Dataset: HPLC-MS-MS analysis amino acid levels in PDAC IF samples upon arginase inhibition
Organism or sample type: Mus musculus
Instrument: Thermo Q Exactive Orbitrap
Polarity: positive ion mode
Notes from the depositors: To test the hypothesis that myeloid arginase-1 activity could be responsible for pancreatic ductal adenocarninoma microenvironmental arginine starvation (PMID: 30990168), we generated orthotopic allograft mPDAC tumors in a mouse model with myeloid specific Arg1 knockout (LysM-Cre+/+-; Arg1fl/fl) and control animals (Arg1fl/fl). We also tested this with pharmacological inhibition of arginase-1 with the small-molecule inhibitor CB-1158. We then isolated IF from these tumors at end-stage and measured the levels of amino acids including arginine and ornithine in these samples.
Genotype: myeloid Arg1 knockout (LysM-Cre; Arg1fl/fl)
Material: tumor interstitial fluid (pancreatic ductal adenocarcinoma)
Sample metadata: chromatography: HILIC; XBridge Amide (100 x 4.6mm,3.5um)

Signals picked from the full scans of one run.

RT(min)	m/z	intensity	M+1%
0.10	168.126	6.9e4	-
0.12	145.170	2.8e5	-
0.12	74.099	1.5e5	-
0.12	74.098	1.5e5	-
0.12	183.162	7.0e4	-
0.12	75.093	6.4e4	-
0.12	74.099	5.5e4	-
0.12	74.120	3.9e4	-
0.15	102.128	4.2e4	-
0.17	141.138	2.9e5	7
0.17	185.165	9.1e4	-
0.19	167.154	1.5e5	11
0.19	115.123	4.0e4	-
0.22	238.227	7.0e4	17
0.25	210.196	8.9e4	-
0.27	157.133	4.6e4	-
0.35	116.070	7.1e5	-
0.58	116.070	7.3e5	-
0.78	83.058	7.8e4	-
1.24	116.070	7.4e5	-
1.29	83.063	9.2e4	-
1.42	116.070	7.4e5	-
2.14	81.047	4.1e4	-
2.49	121.974	5.1e4	-
2.80	146.019	1.8e5	-
3.01	83.063	7.7e4	-
3.08	83.063	8.0e4	-
3.11	234.185	1.3e5	17
3.19	492.323	1.8e5	27
3.26	483.646	8.2e4	69
3.26	433.153	4.6e4	-
3.26	457.320	4.0e4	-
3.29	361.273	4.2e5	24
3.29	385.273	1.8e5	30
3.29	269.226	6.8e4	-
3.29	387.289	5.8e4	-
3.29	389.253	5.5e4	64
3.29	443.304	4.8e4	-
3.31	488.432	1.2e5	34
3.31	463.331	1.0e5	-
